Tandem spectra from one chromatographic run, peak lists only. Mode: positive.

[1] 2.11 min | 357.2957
**up to 25%** 227.922, 237.917, 317.855, 326.849
**over 25%** 115.037, 267.964, 316.854

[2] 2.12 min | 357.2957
**up to 25%** 113.042, 133.045, 227.091, 315.897, 339.138, 340.055
**over 25%** 114.975, 245.103

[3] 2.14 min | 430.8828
**up to 25%** 208.878, 210.901, 413.148
**over 25%** 318.852, 320.893

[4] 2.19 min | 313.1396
**over 25%** 91.053, 95.084, 101.059, 111.043, 129.053, 183.099, 255.885, 271.162, 280.808, 290.803

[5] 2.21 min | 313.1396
**up to 25%** 169.145, 277.245
**over 25%** 129.040, 183.135, 201.116, 205.100, 239.208, 263.329, 295.194, 296.067

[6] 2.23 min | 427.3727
**up to 25%** 136.060, 147.063, 269.207
**over 25%** 101.058, 111.043, 129.053

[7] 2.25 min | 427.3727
**up to 25%** 128.923
**over 25%** 269.138, 287.152

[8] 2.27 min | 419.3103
**up to 25%** 149.009, 358.796, 359.860, 378.771, 391.765, 400.993, 401.993
**over 25%** 127.071, 275.065, 293.195

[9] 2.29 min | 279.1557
**up to 25%** 167.066, 237.960, 261.137
**over 25%** 148.972, 205.009

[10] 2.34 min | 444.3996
**up to 25%** 363.869, 384.032, 400.982, 403.873, 409.030
**over 25%** 358.760, 385.032, 399.730, 425.969, 427.120

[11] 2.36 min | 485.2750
**up to 25%** 425.122, 448.933
**over 25%** 422.045, 423.029, 439.753, 440.963, 443.687, 458.940, 466.963, 468.351

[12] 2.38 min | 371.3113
**up to 25%** 138.990, 147.063, 195.033, 285.004, 329.081, 355.065, 361.955
**over 25%** 101.058, 111.043, 129.053

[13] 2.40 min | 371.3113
**up to 25%** 355.148
**over 25%** 128.988, 146.986, 241.205, 259.139

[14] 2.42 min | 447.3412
**up to 25%** 138.991, 149.021, 179.033, 181.031, 318.852, 356.895, 389.773, 417.779
**over 25%** 358.894, 407.783

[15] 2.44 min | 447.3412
**up to 25%** 99.137, 406.045, 419.901, 429.261, 429.979, 438.960
**over 25%** 141.087, 289.209, 307.090, 431.149

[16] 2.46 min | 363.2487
**up to 25%** 99.049, 149.014, 265.032, 345.072
**over 25%** 247.006

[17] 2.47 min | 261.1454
**up to 25%** 95.903, 98.983, 162.155, 163.062, 178.949, 181.023, 234.073, 237.905
**over 25%** 151.013, 163.013

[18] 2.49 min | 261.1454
**up to 25%** 124.001, 151.125, 163.178, 181.045, 187.021, 198.142, 225.159
**over 25%** 219.927, 243.208, 244.071

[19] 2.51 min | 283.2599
**up to 25%** 177.143, 213.098, 237.265, 241.120, 247.128
**over 25%** 265.159

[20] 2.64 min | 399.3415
**up to 25%** 300.831
**over 25%** 101.058, 111.043, 129.053, 158.901, 199.070, 211.992, 299.157, 326.978, 367.741

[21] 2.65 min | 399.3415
**up to 25%** 197.086, 255.184, 273.219, 325.048, 339.140, 348.682, 357.927, 363.045
**over 25%** 326.992, 381.043

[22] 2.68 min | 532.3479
**up to 25%** 532.347
**over 25%** 375.167, 431.228, 487.290

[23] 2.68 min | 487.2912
**up to 25%** 319.105, 431.228
**over 25%** 375.167

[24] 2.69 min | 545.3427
**up to 25%** 338.729, 430.158, 496.448, 523.433
**over 25%** 500.878, 504.759, 510.284, 527.084, 528.056, 535.949

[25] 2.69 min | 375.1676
**up to 25%** 375.167
**over 25%** 263.043, 319.105

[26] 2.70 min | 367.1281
**up to 25%** 90.054, 114.036, 116.069, 176.068, 208.094, 220.039, 234.055
**over 25%** 160.040, 217.061, 335.101

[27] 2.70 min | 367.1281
**up to 25%** 208.050, 231.981, 335.037
**over 25%** 159.975

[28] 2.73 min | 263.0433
**up to 25%** 191.092, 200.082, 201.147, 203.117, 217.115, 235.132, 246.152
**over 25%** 219.067, 231.149, 245.266

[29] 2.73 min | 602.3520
**up to 25%** 414.366, 488.252, 539.342, 566.439, 567.407, 569.248, 583.488, 585.417
**over 25%** 487.319, 584.456

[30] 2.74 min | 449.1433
**up to 25%** 147.115, 260.989, 449.143
**over 25%** 337.019, 393.081

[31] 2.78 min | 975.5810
**up to 25%** 319.104, 320.107, 433.235, 488.293
**over 25%** 375.166, 376.170, 377.173, 431.228, 432.232

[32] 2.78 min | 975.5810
**up to 25%** 319.111, 377.185, 433.254
**over 25%** 375.165, 376.171, 431.243, 432.258, 487.304, 488.318, 489.315

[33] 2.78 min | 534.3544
**up to 25%** 320.109, 375.173, 431.220, 489.296
**over 25%** 376.170, 377.173, 432.231, 433.234

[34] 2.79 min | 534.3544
**up to 25%** 432.279, 433.304, 488.335
**over 25%** 489.301

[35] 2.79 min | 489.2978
**up to 25%** 319.105, 320.108, 321.110, 375.177, 433.235
**over 25%** 376.171, 377.173

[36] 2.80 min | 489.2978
**up to 25%** 376.157, 377.170
**over 25%** 432.292, 433.210

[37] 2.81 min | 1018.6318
**over 25%** 812.554, 920.641, 938.807, 946.410, 958.556, 963.683, 986.498, 1000.584, 1001.684, 1006.302

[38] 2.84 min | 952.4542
**up to 25%** 465.357, 466.261, 487.468, 504.254, 733.489, 908.142, 917.768, 933.900
**over 25%** 935.006, 935.633

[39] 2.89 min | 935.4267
**up to 25%** 319.175, 449.138
**over 25%** 375.174, 431.234, 487.281

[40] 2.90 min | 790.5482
**up to 25%** 616.693, 686.432, 727.261, 758.100, 762.271, 780.154
**over 25%** 605.647, 678.046, 760.073, 772.601

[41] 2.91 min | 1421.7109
**up to 25%** 837.344
**over 25%** 823.534, 973.396, 1187.558, 1329.490, 1356.563, 1359.117, 1395.777, 1403.272, 1404.254

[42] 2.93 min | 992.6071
**over 25%** 635.651, 812.234, 863.538, 880.172, 884.638, 936.363, 937.400, 960.335, 974.651, 983.941

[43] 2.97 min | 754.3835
**up to 25%** 268.072, 358.168, 471.446, 496.342, 602.495, 607.452, 724.354, 726.764
**over 25%** 735.620, 736.472

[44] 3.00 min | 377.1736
**up to 25%** 263.043, 319.104
**over 25%** 264.046, 265.048, 320.108, 321.111, 377.173

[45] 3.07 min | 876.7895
**up to 25%** 95.084, 97.100, 109.100, 121.100, 123.115, 135.115, 239.234, 265.249
**over 25%** 577.510, 603.525

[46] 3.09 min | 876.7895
**up to 25%** 605.685, 859.700
**over 25%** 577.498, 603.567

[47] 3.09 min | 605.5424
**up to 25%** 111.115, 135.115, 149.130, 265.250
**over 25%** 95.084, 97.100, 109.100, 121.099, 123.115, 605.540

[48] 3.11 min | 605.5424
**up to 25%** 341.163, 532.531, 558.414, 570.334, 572.951, 595.105, 596.875
**over 25%** 547.358, 587.285, 588.329

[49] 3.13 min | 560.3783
**up to 25%** 487.382, 515.472, 525.375, 533.092, 542.349, 551.899
**over 25%** 543.326

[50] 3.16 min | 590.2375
**up to 25%** 104.991, 133.084, 140.065, 160.033, 165.085, 292.958, 360.141, 567.222
**over 25%** 128.952, 549.210

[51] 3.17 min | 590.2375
**up to 25%** 426.145, 458.972, 508.960, 524.136, 530.126, 555.350
**over 25%** 441.961, 508.007, 572.236, 573.473

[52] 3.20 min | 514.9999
**over 25%** 104.991, 186.993, 268.995

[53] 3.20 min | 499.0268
**up to 25%** 171.019, 253.021
**over 25%** 104.991, 186.993, 268.995

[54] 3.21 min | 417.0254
**up to 25%** 171.019
**over 25%** 104.991, 186.993

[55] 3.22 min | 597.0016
**over 25%** 104.991, 186.993, 268.995

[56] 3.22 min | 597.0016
**over 25%** 432.945, 514.938

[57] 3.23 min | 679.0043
**up to 25%** 104.991
**over 25%** 186.993, 268.995

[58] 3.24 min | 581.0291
**up to 25%** 171.019, 253.021
**over 25%** 104.991, 186.993, 268.994

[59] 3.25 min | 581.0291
**up to 25%** 515.020, 537.148
**over 25%** 417.016, 432.973, 498.996

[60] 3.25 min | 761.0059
**up to 25%** 104.991
**over 25%** 186.993, 268.995

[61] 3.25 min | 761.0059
**up to 25%** 432.987, 515.026, 596.056, 703.070
**over 25%** 597.029, 679.067, 717.033

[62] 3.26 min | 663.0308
**up to 25%** 104.991, 171.019, 253.021
**over 25%** 186.993, 268.995

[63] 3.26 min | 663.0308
**up to 25%** 619.077, 640.353
**over 25%** 499.027, 515.006, 581.070

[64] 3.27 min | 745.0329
**up to 25%** 104.991, 252.942, 253.021, 422.181
**over 25%** 186.993, 268.994

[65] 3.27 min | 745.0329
**up to 25%** 499.104, 515.019, 684.757, 687.078, 715.964, 722.880
**over 25%** 581.011, 597.040, 663.037, 701.014

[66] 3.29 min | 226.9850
**up to 25%** 104.991, 194.112, 195.096, 195.116, 209.112
**over 25%** 144.983

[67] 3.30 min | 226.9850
**up to 25%** 63.020, 191.192, 194.093, 195.093
**over 25%** 144.913, 209.084

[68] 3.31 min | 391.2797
**up to 25%** 166.986, 227.042, 309.000, 346.996
**over 25%** 113.049, 148.967, 261.001, 279.131

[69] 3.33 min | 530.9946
**up to 25%** 366.935, 446.869, 470.162, 499.101, 499.986, 508.485, 514.088
**over 25%** 445.947, 449.067, 486.998

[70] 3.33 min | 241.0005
**up to 25%** 121.099, 123.116, 128.952, 223.168, 223.199
**over 25%** 95.084, 104.991, 109.100, 181.023, 209.076

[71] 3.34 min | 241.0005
**up to 25%** 135.100, 143.127, 159.068, 181.126, 195.150, 196.112, 205.217, 224.033, 227.027
**over 25%** 223.124

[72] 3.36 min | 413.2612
**up to 25%** 128.966, 273.143, 328.990, 330.991, 369.044, 395.301
**over 25%** 255.164, 269.178, 301.131, 396.161

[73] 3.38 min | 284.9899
**up to 25%** 107.065, 187.067, 222.991, 240.991, 257.119
**over 25%** 229.102, 239.251, 253.134, 267.270, 268.120

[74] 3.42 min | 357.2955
**up to 25%** 115.129, 164.917, 170.934, 239.898, 246.230, 287.226, 330.105
**over 25%** 115.037, 128.952, 287.003

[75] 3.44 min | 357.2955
**up to 25%** 113.082, 132.989, 227.132, 339.016
**over 25%** 114.973, 245.103

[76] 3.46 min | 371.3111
**up to 25%** 128.951, 147.063, 195.034, 266.996, 329.079
**over 25%** 101.058, 111.043, 129.053, 285.006, 355.065

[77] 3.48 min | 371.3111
**up to 25%** 128.991, 146.998, 356.081
**over 25%** 241.131, 259.101, 355.031

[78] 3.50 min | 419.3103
**up to 25%** 148.992, 318.881, 346.794, 359.047, 383.206, 401.142, 402.021
**over 25%** 127.152, 275.160, 293.127

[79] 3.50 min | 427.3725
**up to 25%** 147.063, 164.919, 269.207, 348.065
**over 25%** 101.058, 111.043, 129.053, 136.060

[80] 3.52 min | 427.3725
**up to 25%** 128.993
**over 25%** 269.185, 287.164

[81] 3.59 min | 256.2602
**up to 25%** 158.187, 172.042, 184.901, 210.134, 212.060, 226.151
**over 25%** 196.098, 220.148, 238.222, 239.072

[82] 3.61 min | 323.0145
**up to 25%** 142.932, 212.936, 265.293, 267.278, 280.325, 295.177, 306.054
**over 25%** 209.033, 210.854, 305.281

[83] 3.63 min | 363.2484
**up to 25%** 99.090, 148.990, 265.031, 345.022, 346.068
**over 25%** 247.048

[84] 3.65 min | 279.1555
**up to 25%** 149.067, 167.063, 223.041, 243.172, 251.194
**over 25%** 205.026, 261.157

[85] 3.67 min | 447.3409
**up to 25%** 149.016, 207.001, 288.169, 402.156
**over 25%** 141.034, 289.124, 307.077, 429.132, 430.162, 431.145

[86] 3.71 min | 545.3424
**up to 25%** 210.097, 380.178, 395.058, 425.350, 463.064, 471.035, 539.434
**over 25%** 527.072, 527.953, 528.563

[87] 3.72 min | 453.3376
**up to 25%** 209.162, 322.245, 340.255
**over 25%** 435.327, 453.337

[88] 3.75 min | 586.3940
**up to 25%** 421.142, 431.291, 455.240, 496.374, 528.467, 567.548, 568.492, 569.575, 577.353
**over 25%** 487.258

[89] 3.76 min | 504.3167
**up to 25%** 177.110, 210.046, 412.040, 487.088, 487.291
**over 25%** 100.111, 108.043, 133.084, 375.167, 431.228

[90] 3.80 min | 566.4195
**up to 25%** 209.161, 210.047, 322.244, 341.239, 435.326, 453.337
**over 25%** 548.409, 566.418

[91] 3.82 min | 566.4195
**up to 25%** 322.352, 391.176, 435.415, 436.389, 453.294
**over 25%** 548.428, 549.401

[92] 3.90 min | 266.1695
**up to 25%** 152.105, 161.986, 207.030, 221.010, 223.975, 224.975, 225.040
**over 25%** 266.169

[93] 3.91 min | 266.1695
**up to 25%** 151.991, 160.057, 180.959, 189.957, 206.061, 207.092, 218.005, 238.163
**over 25%** 248.158, 249.125

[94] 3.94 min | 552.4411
**up to 25%** 221.032, 328.143, 517.098
**over 25%** 386.872, 453.417, 467.170, 531.935, 533.994, 535.149, 544.729

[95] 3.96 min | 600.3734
**up to 25%** 479.131, 537.027, 538.079
**over 25%** 487.342, 515.127, 542.426, 557.142, 567.368, 582.413, 583.164

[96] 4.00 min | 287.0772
**up to 25%** 163.039, 186.884, 225.124, 229.132, 243.074, 254.261, 255.009, 270.142
**over 25%** 177.078, 269.135

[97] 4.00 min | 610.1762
**up to 25%** 149.043, 239.091, 266.996, 281.047, 299.058, 400.978, 415.030
**over 25%** 221.081, 285.006, 355.065

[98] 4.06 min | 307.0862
**up to 25%** 275.205, 289.250
**over 25%** 247.037

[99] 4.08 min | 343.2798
**up to 25%** 255.128, 283.030, 285.210, 297.363, 326.101
**over 25%** 119.053, 231.096, 243.100, 273.140, 325.051

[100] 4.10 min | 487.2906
**up to 25%** 375.139, 443.035, 469.205
**over 25%** 431.210

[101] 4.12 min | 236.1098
**up to 25%** 171.868, 189.878, 194.883, 199.873, 222.889, 227.922
**over 25%** 138.126, 159.063, 212.894

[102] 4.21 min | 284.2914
**up to 25%** 178.031, 200.064, 222.964, 225.087, 239.183, 243.029, 248.224, 252.145
**over 25%** 266.185, 267.191

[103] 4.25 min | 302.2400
**up to 25%** 109.090, 134.974, 225.107, 232.107, 240.068, 242.090, 270.186, 271.065
**over 25%** 284.178, 285.155

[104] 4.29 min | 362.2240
**up to 25%** 229.138, 304.308, 327.219, 343.965, 345.135
**over 25%** 172.120, 249.094

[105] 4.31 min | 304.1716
**up to 25%** 136.929, 142.121, 201.043, 207.030, 215.125, 219.053, 225.040, 236.100, 272.075
**over 25%** 245.069

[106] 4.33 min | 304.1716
**up to 25%** 142.105, 196.159, 259.185
**over 25%** 260.236, 272.071, 273.043, 276.282, 276.884, 286.062, 287.234

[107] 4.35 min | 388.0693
**up to 25%** 271.160, 314.119, 325.271, 326.021, 328.024, 329.166, 330.260, 346.914, 370.174
**over 25%** 371.200

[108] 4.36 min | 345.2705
**up to 25%** 229.101
**over 25%** 256.187, 345.270

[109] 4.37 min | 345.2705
**up to 25%** 257.183, 285.241, 287.238, 299.100, 317.099
**over 25%** 256.222, 327.200, 328.184

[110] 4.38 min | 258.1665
**up to 25%** 97.995, 124.074, 131.088, 160.081, 169.973, 171.041, 213.883, 231.920
**over 25%** 258.166

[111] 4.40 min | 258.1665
**up to 25%** 160.137, 198.023, 212.984, 214.046, 226.180, 230.099, 240.092
**over 25%** 123.986, 241.176

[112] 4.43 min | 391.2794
**up to 25%** 166.984, 261.053
**over 25%** 113.070, 148.934, 279.050

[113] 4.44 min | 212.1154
**up to 25%** 124.124, 152.176, 166.158, 167.159, 170.116, 176.100, 193.132, 195.169
**over 25%** 142.098, 194.113

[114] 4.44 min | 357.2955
**up to 25%** 133.047, 227.922, 287.003, 317.857
**over 25%** 115.037, 267.964, 316.854, 326.849

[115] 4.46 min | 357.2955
**up to 25%** 113.133, 133.055, 227.138, 257.067, 299.277, 339.150, 340.189
**over 25%** 114.988, 245.125

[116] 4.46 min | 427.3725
**up to 25%** 136.059, 147.063, 269.207
**over 25%** 101.058, 111.043, 129.053

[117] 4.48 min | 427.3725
**up to 25%** 128.985, 409.206
**over 25%** 269.153, 287.166

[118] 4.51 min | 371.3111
**up to 25%** 147.063, 195.033, 268.258, 285.004, 329.079, 355.063, 361.955
**over 25%** 101.058, 111.043, 129.053

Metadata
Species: Homo sapiens
Acquired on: LTQ Orbitrap Velos
Study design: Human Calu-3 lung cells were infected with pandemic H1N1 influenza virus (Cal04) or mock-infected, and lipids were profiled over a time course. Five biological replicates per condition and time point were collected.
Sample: treatment: pandemic H1N1 influenza virus (Cal04); material: cultured lung cells, lipid extract; extract: MPLEx chloroform/methanol, organic phase (lipids); strain: Calu-3; method: lipidomics LC-MS/MS, positive mode, C18 column, LTQ Orbitrap Velos; time: 48 h
Data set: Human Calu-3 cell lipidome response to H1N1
